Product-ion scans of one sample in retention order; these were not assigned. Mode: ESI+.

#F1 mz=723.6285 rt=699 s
685.436, 100%
686.432, 45%
158.961, 16%
226.953, 15%
419.385, 13%
721.571, 12%
721.458, 10%
420.397, 10%
320.867, 9%
719.870, 8%
720.486, 8%
556.774, 8%
583.785, 8%
687.444, 8%
255.092, 7%
632.433, 7%
269.186, 7%
312.745, 7%
363.929, 7%
687.373, 6%
697.102, 6%
720.714, 6%

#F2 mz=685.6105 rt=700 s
683.441, 100%
226.951, 64%
362.931, 42%
242.925, 28%
566.879, 25%
683.564, 23%
301.222, 21%
614.357, 21%
499.370, 21%
404.324, 20%
430.915, 18%
244.175, 18%
682.406, 18%
650.435, 17%
184.842, 17%
243.173, 17%
480.538, 17%
498.904, 17%
650.927, 17%
228.955, 16%
136.114, 16%
514.977, 16%

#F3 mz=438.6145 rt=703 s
422.279, 100%
371.158, 87%
380.185, 84%
144.078, 76%
301.170, 76%
431.673, 73%
268.298, 72%
339.025, 70%
158.962, 69%
320.847, 69%
321.875, 64%
146.115, 63%
379.049, 63%
358.947, 60%
226.945, 58%
242.279, 58%
287.150, 55%
284.291, 52%
372.157, 49%

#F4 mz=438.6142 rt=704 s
371.161, 100%
436.977, 95%
291.156, 91%
273.127, 86%
356.061, 84%
403.332, 81%
226.951, 79%
301.170, 79%
186.221, 77%
284.294, 77%
422.054, 77%
391.051, 74%
135.053, 70%
267.308, 63%
305.145, 61%
372.162, 61%

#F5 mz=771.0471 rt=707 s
226.951, 100%
430.915, 78%
498.901, 72%
566.888, 56%
362.926, 43%
158.963, 43%
634.880, 31%
702.859, 22%
499.903, 10%
494.566, 10%
294.938, 9%
431.919, 9%
469.919, 9%
404.912, 9%
500.907, 9%
635.895, 8%
768.649, 8%
192.814, 7%
228.961, 7%
272.197, 7%
567.891, 7%
173.008, 7%

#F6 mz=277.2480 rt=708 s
236.064, 100%
221.066, 87%
211.087, 78%
140.056, 77%
179.109, 77%
275.110, 72%
195.201, 65%
231.751, 62%
261.990, 62%

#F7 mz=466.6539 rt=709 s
464.521, 100%
265.968, 64%
129.994, 43%
242.184, 42%
307.137, 42%
352.796, 42%
313.319, 39%
463.290, 38%
200.063, 36%
220.124, 35%
230.904, 35%
266.100, 35%
272.793, 35%
464.306, 35%
146.855, 34%
295.160, 34%
399.101, 34%
463.324, 34%
216.918, 33%
237.089, 32%
266.019, 32%
242.282, 31%

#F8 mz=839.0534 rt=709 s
226.950, 100%
362.929, 42%
702.863, 40%
566.892, 38%
430.914, 32%
158.969, 20%
498.894, 20%
837.549, 18%
634.871, 15%
294.939, 14%
770.877, 12%
703.857, 11%
495.567, 10%
363.922, 10%
218.115, 10%
423.889, 9%
436.500, 9%
243.941, 9%
567.892, 9%
130.989, 8%
235.138, 8%
583.440, 8%

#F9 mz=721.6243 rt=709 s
685.435, 100%
226.950, 31%
718.813, 23%
719.811, 17%
430.910, 17%
683.447, 17%
447.911, 17%
158.965, 15%
243.942, 14%
362.936, 13%
719.441, 13%
687.472, 13%
417.369, 12%
688.462, 11%
719.636, 10%
513.403, 10%
215.140, 9%
418.372, 9%
472.916, 9%
296.296, 9%
556.868, 9%
221.159, 9%

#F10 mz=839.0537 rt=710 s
226.951, 100%
702.859, 29%
430.915, 21%
158.963, 19%
566.890, 18%
294.934, 17%
362.926, 13%
567.896, 12%
770.865, 11%
363.924, 10%
634.924, 10%
292.972, 8%
634.872, 8%
201.043, 8%
837.544, 7%
298.980, 6%
375.205, 6%
703.058, 6%
227.952, 6%
270.987, 6%
498.910, 6%
502.857, 6%

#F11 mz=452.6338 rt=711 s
187.036, 100%
413.263, 43%
385.173, 43%
450.235, 41%
436.229, 36%
158.966, 35%
450.288, 34%
381.805, 32%
174.955, 30%
387.150, 29%
200.196, 28%
216.929, 28%
436.312, 28%
226.951, 27%
338.363, 27%
227.266, 26%
232.977, 26%
252.870, 26%
323.269, 26%
318.937, 26%
401.213, 26%
435.220, 26%

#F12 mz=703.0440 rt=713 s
226.952, 100%
430.913, 61%
158.964, 32%
698.993, 18%
498.900, 16%
294.933, 14%
699.493, 12%
567.892, 12%
566.893, 9%
362.928, 8%
700.486, 7%
391.229, 7%
699.665, 7%
160.878, 6%
264.269, 6%
270.068, 6%
499.927, 6%
663.474, 6%
216.118, 6%
639.812, 6%
691.827, 6%
165.087, 6%

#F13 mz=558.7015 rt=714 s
226.952, 100%
524.355, 65%
556.547, 56%
420.890, 49%
216.924, 48%
491.440, 48%
425.133, 47%
352.904, 47%
555.859, 42%
371.219, 39%
555.388, 39%
299.004, 38%
555.589, 38%
523.305, 38%
78.908, 37%
228.988, 37%
330.851, 37%
526.319, 36%
158.965, 35%
478.503, 35%
529.317, 35%
555.347, 33%

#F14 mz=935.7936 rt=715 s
226.951, 100%
534.263, 90%
503.244, 80%
579.260, 72%
504.248, 62%
933.567, 59%
932.564, 57%
465.234, 47%
551.264, 42%
507.270, 40%
634.877, 38%
430.915, 38%
702.867, 35%
294.938, 34%
580.260, 34%
931.567, 33%
362.926, 33%
638.272, 30%
535.264, 30%
566.892, 27%
770.860, 27%
90.976, 27%

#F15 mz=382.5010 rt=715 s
205.799, 100%
126.154, 86%
158.155, 77%
151.149, 75%
334.112, 72%
282.325, 69%
226.951, 68%
158.963, 66%
343.141, 62%
380.245, 62%
275.018, 60%
340.247, 60%
369.163, 57%

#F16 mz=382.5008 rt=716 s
282.315, 100%
158.153, 88%
317.055, 62%
125.023, 57%
207.111, 53%
380.195, 50%
342.222, 49%
121.097, 47%
245.114, 46%
317.169, 45%
326.336, 45%
175.967, 43%
318.197, 41%
341.105, 41%
107.964, 40%
315.099, 39%
380.398, 39%
158.967, 38%
101.059, 36%
235.125, 36%
316.181, 36%
226.958, 34%

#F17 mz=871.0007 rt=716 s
226.951, 100%
362.924, 34%
430.911, 24%
868.594, 18%
634.880, 16%
227.951, 16%
158.964, 15%
498.908, 15%
568.892, 14%
294.940, 14%
163.111, 11%
566.892, 11%
281.900, 10%
361.208, 10%
868.723, 10%
335.116, 9%
867.572, 9%
192.185, 9%
216.917, 9%
703.873, 9%
489.273, 8%
702.874, 8%

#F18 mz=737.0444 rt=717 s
226.949, 100%
362.925, 37%
735.479, 33%
430.914, 31%
566.888, 27%
265.958, 23%
158.965, 21%
733.848, 20%
494.560, 17%
264.922, 16%
498.904, 15%
634.872, 13%
702.852, 13%
495.569, 12%
657.679, 11%
733.605, 11%
190.135, 11%
733.659, 11%
266.070, 11%
472.891, 11%
431.396, 11%
699.990, 10%

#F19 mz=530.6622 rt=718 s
226.951, 100%
158.964, 69%
362.923, 49%
528.556, 31%
528.509, 28%
451.773, 27%
435.239, 24%
294.939, 22%
372.753, 22%
175.126, 20%
307.289, 20%
489.369, 19%
486.368, 19%
296.284, 19%
210.102, 18%
421.350, 18%
353.100, 17%
183.206, 16%
527.274, 16%
227.829, 16%
306.888, 16%
446.431, 16%

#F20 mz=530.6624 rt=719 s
226.950, 100%
430.914, 62%
528.551, 53%
184.887, 50%
158.964, 49%
362.919, 37%
280.945, 34%
367.074, 33%
47.075, 31%
159.967, 31%
463.282, 31%
465.078, 28%
463.085, 27%
488.508, 26%
492.399, 26%
449.544, 25%
218.097, 24%
280.256, 24%
282.311, 24%
306.320, 23%
364.843, 23%
226.872, 23%

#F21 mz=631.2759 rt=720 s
226.949, 100%
430.912, 33%
498.902, 30%
362.924, 28%
158.966, 19%
431.909, 10%
357.139, 10%
530.522, 9%
566.888, 9%
227.957, 8%
294.937, 8%
496.926, 7%
628.631, 7%
281.914, 7%
122.055, 6%
214.151, 6%
629.407, 6%
122.096, 6%
446.280, 6%
627.738, 6%
561.137, 6%
629.343, 6%

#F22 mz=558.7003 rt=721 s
279.185, 100%
286.271, 92%
231.070, 90%
497.367, 84%
258.885, 80%
555.892, 79%
284.812, 75%
352.889, 75%
308.264, 74%
491.169, 74%
354.914, 72%
338.352, 70%
556.429, 70%
557.117, 70%
330.840, 69%
489.834, 69%
359.125, 67%
555.859, 67%
309.205, 64%
310.308, 64%
491.432, 62%
216.938, 61%

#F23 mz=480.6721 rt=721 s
441.293, 100%
462.505, 74%
353.394, 65%
219.879, 64%
267.091, 63%
464.512, 63%
243.939, 61%
441.336, 61%
256.285, 60%
275.091, 60%
385.387, 58%
408.452, 58%
226.257, 57%
264.907, 57%
425.422, 57%
258.278, 56%
430.918, 54%
478.435, 54%
442.297, 53%
477.472, 53%
478.489, 53%
478.536, 51%

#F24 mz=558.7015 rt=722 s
158.963, 100%
493.124, 69%
539.985, 69%
226.953, 65%
162.997, 63%
354.093, 63%
554.883, 62%
362.931, 61%
231.082, 59%
279.191, 59%
488.825, 59%
413.821, 54%
421.887, 54%
513.379, 54%
556.876, 54%
363.929, 53%
420.886, 53%
255.296, 51%
511.969, 51%
216.953, 50%
357.143, 50%
411.203, 49%

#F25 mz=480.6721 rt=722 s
477.491, 100%
441.302, 89%
254.276, 88%
396.096, 73%
477.233, 73%
226.244, 71%
198.234, 68%
284.292, 68%
270.846, 67%
229.952, 65%
302.191, 65%
323.669, 63%
202.215, 60%
441.347, 60%
478.525, 60%
255.306, 59%
419.267, 59%
447.097, 59%
415.024, 57%
239.238, 56%
240.273, 56%
323.383, 56%

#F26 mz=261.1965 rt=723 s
148.065, 100%
108.073, 80%
259.161, 75%
57.977, 73%
160.984, 73%
202.994, 71%
259.020, 66%
126.062, 62%
179.000, 62%

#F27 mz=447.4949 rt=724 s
445.456, 100%
444.454, 83%
332.847, 28%
243.932, 27%
173.026, 26%
445.323, 24%
244.918, 23%
320.327, 23%
377.223, 22%

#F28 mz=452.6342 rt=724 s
254.279, 100%
449.379, 55%
226.249, 52%
399.409, 51%
227.253, 48%
228.283, 48%
186.213, 47%
326.348, 47%
449.763, 46%
450.356, 45%
181.988, 44%
300.322, 44%
450.240, 44%
260.022, 41%
98.102, 39%
269.299, 38%
315.180, 38%
273.186, 37%
352.794, 37%
242.293, 36%
296.150, 36%
158.965, 35%

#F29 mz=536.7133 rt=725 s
284.294, 100%
336.924, 50%
282.311, 43%
256.260, 41%
455.801, 40%
286.301, 40%
533.535, 40%
269.832, 38%
324.124, 38%
285.332, 34%
465.529, 34%
297.186, 34%
341.352, 32%
143.086, 32%
336.735, 32%
259.103, 30%
257.261, 29%
534.179, 29%
534.613, 29%
289.139, 28%
401.938, 28%
271.311, 27%

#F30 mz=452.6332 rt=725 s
413.269, 100%
395.423, 79%
245.934, 75%
362.749, 73%
133.081, 69%
259.031, 65%
172.184, 62%
371.163, 62%
180.993, 61%
286.311, 61%
378.244, 61%
261.025, 59%
390.300, 59%
138.132, 58%
275.113, 58%
450.773, 58%
317.899, 56%
381.202, 56%
450.878, 56%
385.179, 55%
228.265, 54%
383.190, 54%

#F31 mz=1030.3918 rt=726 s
522.594, 100%
523.598, 34%
494.564, 32%
495.575, 15%
566.893, 15%
226.951, 13%
283.982, 10%
758.874, 9%
692.844, 9%
430.915, 9%
498.910, 9%
466.237, 9%
466.534, 9%
689.284, 9%
813.700, 9%
624.862, 9%
804.554, 9%
490.225, 8%
524.693, 8%
530.526, 8%
648.349, 8%
352.908, 8%

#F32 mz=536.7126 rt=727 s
284.291, 100%
534.560, 91%
533.323, 49%
494.529, 33%
336.922, 31%
250.115, 29%
401.935, 29%
492.548, 29%
271.315, 28%
284.325, 28%
533.822, 28%
258.162, 27%
412.293, 27%
158.965, 26%
215.145, 26%
442.862, 26%
506.823, 26%
263.122, 26%
270.316, 24%
318.788, 24%
451.792, 24%
504.823, 24%

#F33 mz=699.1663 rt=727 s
226.951, 100%
430.913, 36%
362.924, 28%
566.892, 28%
498.903, 13%
634.871, 9%
158.963, 9%
697.583, 9%
696.659, 8%
312.297, 7%
635.889, 6%
665.434, 6%
92.124, 5%
361.965, 5%
294.944, 5%
359.041, 5%
249.109, 5%
376.320, 5%
557.506, 5%
349.187, 5%
483.342, 5%
530.842, 5%

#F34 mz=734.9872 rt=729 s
226.951, 100%
158.965, 43%
430.917, 30%
494.573, 16%
699.475, 16%
495.567, 14%
698.482, 14%
566.892, 12%
732.821, 12%
601.012, 10%
395.215, 10%
490.086, 9%
393.184, 9%
362.927, 8%
702.866, 8%
363.217, 8%
205.172, 8%
157.994, 8%
346.779, 8%
483.527, 8%
496.263, 8%
655.516, 8%

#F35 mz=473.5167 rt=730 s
471.344, 100%
471.335, 64%
276.151, 63%
120.077, 50%
362.928, 48%
276.201, 45%
471.241, 45%
375.248, 44%
404.989, 44%
258.959, 41%
160.061, 40%
235.831, 40%
338.945, 40%
293.207, 39%
438.285, 39%
431.179, 38%
453.978, 37%
270.971, 36%
200.954, 33%
470.367, 32%

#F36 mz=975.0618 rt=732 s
466.533, 100%
467.537, 49%
430.914, 47%
838.836, 47%
226.951, 42%
362.923, 21%
702.869, 18%
494.566, 14%
522.596, 14%
158.964, 13%
468.532, 13%
498.899, 13%
634.874, 11%
566.888, 11%
473.396, 11%
908.847, 8%
907.837, 7%
474.385, 7%
495.567, 7%
839.834, 7%
906.833, 7%
205.759, 7%

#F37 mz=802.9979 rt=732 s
226.951, 100%
430.915, 26%
498.901, 26%
362.927, 18%
363.932, 16%
227.960, 13%
488.433, 13%
158.962, 12%
800.655, 11%
552.443, 10%
634.867, 10%
283.151, 9%
505.170, 9%
714.604, 9%
415.146, 9%
300.322, 8%
670.220, 8%
762.793, 8%
547.147, 8%
294.941, 8%
799.490, 8%
279.201, 8%

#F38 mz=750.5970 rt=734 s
709.380, 100%
711.381, 59%
710.381, 41%
747.850, 24%
226.945, 22%
712.380, 21%
158.964, 19%
746.838, 18%
430.909, 15%
747.621, 14%
485.298, 11%
405.284, 11%
711.489, 11%
222.138, 11%
330.267, 11%
362.926, 11%
213.147, 10%
663.094, 10%
702.859, 10%
495.567, 9%
319.252, 9%
392.910, 9%

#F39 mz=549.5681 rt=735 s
508.667, 100%
481.367, 60%
492.663, 56%
509.662, 50%
227.002, 50%
493.667, 48%
482.395, 42%
232.189, 40%
158.998, 38%
310.168, 33%
469.385, 33%
295.233, 33%
115.987, 32%
178.157, 32%
243.996, 32%
545.521, 32%
344.944, 31%
465.354, 31%
516.415, 31%
293.277, 31%
371.296, 30%
547.410, 29%

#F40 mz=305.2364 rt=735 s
303.174, 100%
235.186, 96%
303.217, 55%

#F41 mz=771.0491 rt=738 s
227.061, 100%
499.143, 70%
431.121, 62%
567.162, 61%
635.182, 35%
363.101, 34%
703.202, 26%
159.040, 21%
295.082, 15%
432.128, 12%
769.048, 10%
768.101, 8%
568.172, 7%
362.970, 7%
433.124, 6%
501.146, 6%
229.068, 6%
466.756, 6%
365.351, 5%
166.027, 5%
320.389, 5%
720.222, 5%

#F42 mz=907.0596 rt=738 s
227.060, 100%
635.179, 39%
703.199, 34%
771.222, 30%
499.138, 25%
431.125, 24%
567.163, 19%
295.079, 17%
363.105, 16%
159.043, 15%
229.064, 11%
839.248, 10%
840.251, 9%
432.126, 9%
466.760, 8%
365.111, 8%
508.780, 8%
467.761, 7%
772.217, 7%
905.144, 7%
413.478, 7%
567.239, 7%

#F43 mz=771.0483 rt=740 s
227.060, 100%
431.123, 38%
499.140, 33%
567.158, 31%
363.097, 29%
159.040, 22%
432.126, 10%
703.198, 10%
160.042, 7%
693.717, 7%
635.186, 7%
498.992, 6%
500.723, 6%
91.020, 6%
165.133, 6%
365.094, 6%
433.122, 6%
200.085, 6%
701.649, 6%
228.065, 5%
337.092, 5%
568.149, 5%

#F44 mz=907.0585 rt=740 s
227.062, 100%
363.101, 42%
771.216, 36%
635.180, 30%
159.045, 23%
431.121, 22%
703.202, 19%
295.081, 15%
839.251, 14%
567.155, 13%
499.137, 12%
904.001, 12%
467.757, 10%
874.005, 10%
904.999, 9%
531.502, 9%
668.758, 9%
635.235, 9%
397.421, 9%
423.093, 8%
609.173, 8%
641.551, 8%

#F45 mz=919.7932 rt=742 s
578.565, 100%
506.511, 47%
518.480, 39%
535.515, 38%
563.536, 35%
507.517, 32%
503.485, 31%
477.493, 31%
564.541, 30%
622.580, 29%
519.523, 28%
604.555, 28%
491.479, 27%
535.500, 26%
477.456, 25%
651.592, 22%
227.060, 21%
519.484, 20%
549.515, 20%
610.571, 20%
536.501, 19%
609.567, 19%

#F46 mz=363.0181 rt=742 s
159.039, 100%
227.060, 93%
361.414, 11%
161.044, 8%
303.307, 8%
91.018, 8%
164.995, 8%
149.093, 8%
361.331, 8%
361.364, 8%
158.816, 7%
192.131, 7%
160.042, 6%
294.358, 6%

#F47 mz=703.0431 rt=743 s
227.061, 100%
431.122, 97%
159.040, 38%
295.079, 19%
363.099, 18%
499.138, 15%
500.138, 14%
228.066, 13%
567.156, 12%
699.833, 11%
494.795, 11%
522.510, 9%
565.250, 9%
305.278, 8%
446.307, 8%
621.227, 8%
363.163, 7%
669.798, 7%
433.137, 7%
357.331, 7%
541.116, 7%
327.075, 7%

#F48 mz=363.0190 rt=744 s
227.061, 100%
159.040, 65%
91.022, 20%
361.329, 10%
227.108, 8%
184.977, 8%
160.045, 7%
361.413, 7%

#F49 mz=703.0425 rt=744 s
431.121, 100%
227.060, 84%
159.039, 35%
499.137, 35%
363.100, 30%
699.316, 17%
567.163, 15%
432.123, 15%
699.819, 13%
228.064, 12%
619.795, 11%
699.353, 11%
670.272, 9%
295.080, 8%
700.953, 8%
494.807, 7%
668.799, 7%
168.188, 7%
345.318, 7%
701.067, 7%
146.184, 7%
229.065, 7%

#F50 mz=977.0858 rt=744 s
227.060, 100%
499.654, 97%
466.758, 93%
363.103, 42%
431.120, 36%
467.762, 36%
703.198, 27%
501.657, 26%
500.654, 26%
567.166, 19%
635.182, 18%
159.042, 17%
228.066, 15%
499.152, 15%
771.225, 13%
432.124, 12%
907.253, 12%
495.804, 9%
482.793, 9%
710.203, 9%
970.279, 9%
243.044, 9%

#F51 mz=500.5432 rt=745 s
227.061, 100%
363.102, 21%
159.040, 9%
295.080, 7%
431.122, 7%
497.814, 5%
229.066, 4%
301.361, 4%
296.092, 3%
228.066, 3%
389.037, 3%
498.802, 2%
365.112, 2%
252.997, 2%
363.160, 2%
226.824, 2%
498.069, 2%
357.369, 2%
163.880, 2%
497.602, 2%
498.740, 2%
188.800, 2%

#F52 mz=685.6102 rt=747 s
227.059, 100%
683.761, 82%
431.119, 58%
363.099, 37%
380.092, 36%
675.775, 34%
489.325, 31%
159.041, 31%
243.040, 28%
573.427, 28%
652.785, 28%
682.926, 28%

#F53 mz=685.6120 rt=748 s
227.059, 100%

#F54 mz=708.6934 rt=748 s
495.505, 100%
551.591, 72%
663.774, 65%
496.509, 37%
227.062, 27%
664.779, 18%
553.589, 16%
552.598, 15%
497.513, 15%
607.685, 15%
363.353, 15%
439.414, 14%
440.419, 13%
665.782, 13%
327.230, 13%
363.104, 11%
130.049, 10%
363.132, 10%
574.266, 10%
501.159, 9%
705.833, 8%
371.332, 8%

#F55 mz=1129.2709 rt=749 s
466.759, 100%
467.763, 33%
227.059, 13%
431.116, 9%
468.765, 9%
363.099, 5%
432.113, 5%
685.760, 4%
105.041, 4%
684.073, 4%
1065.256, 4%
243.037, 4%
771.231, 4%
951.964, 4%
500.139, 3%
999.300, 3%
159.041, 3%
739.448, 3%
433.413, 3%
632.058, 3%
883.964, 3%
907.359, 3%

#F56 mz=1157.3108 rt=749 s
494.804, 100%
495.809, 24%
496.812, 16%
499.651, 15%
685.760, 14%
686.770, 9%
431.121, 7%
227.059, 6%
499.134, 6%
363.105, 6%
1093.299, 5%
863.737, 5%
1111.796, 4%
442.941, 4%
981.262, 4%
884.094, 4%
1114.737, 4%
475.234, 4%
1126.336, 4%
497.817, 4%
405.127, 3%
339.218, 3%

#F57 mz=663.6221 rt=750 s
495.386, 100%
496.384, 90%
439.307, 41%
159.000, 41%
363.011, 36%
227.006, 36%
607.526, 27%
184.932, 26%
497.395, 25%
383.230, 25%
551.463, 25%
552.462, 23%
661.606, 22%
440.311, 20%
608.529, 19%
295.006, 17%
459.065, 17%
504.988, 16%
320.960, 16%
556.982, 16%
494.963, 15%
661.851, 15%

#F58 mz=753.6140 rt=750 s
685.600, 100%
686.608, 71%
709.553, 38%
227.005, 31%
711.542, 23%
710.548, 19%
751.677, 19%
695.511, 14%
304.090, 13%
687.598, 12%
686.782, 11%
159.005, 10%
218.976, 10%
687.649, 10%
695.562, 10%
712.555, 9%
751.221, 9%
335.135, 9%
637.515, 9%
750.708, 9%
278.271, 8%
431.015, 8%

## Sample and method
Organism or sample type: Cyanobacteria
MS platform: maXis
Study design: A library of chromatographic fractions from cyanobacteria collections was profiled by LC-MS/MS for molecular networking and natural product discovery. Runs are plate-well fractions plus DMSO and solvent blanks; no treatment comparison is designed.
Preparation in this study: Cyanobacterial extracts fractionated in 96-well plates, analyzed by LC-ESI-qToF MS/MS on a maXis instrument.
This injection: method: LC-ESI-qToF MS/MS, maXis
Dataset: Cyanobacteria
Accession: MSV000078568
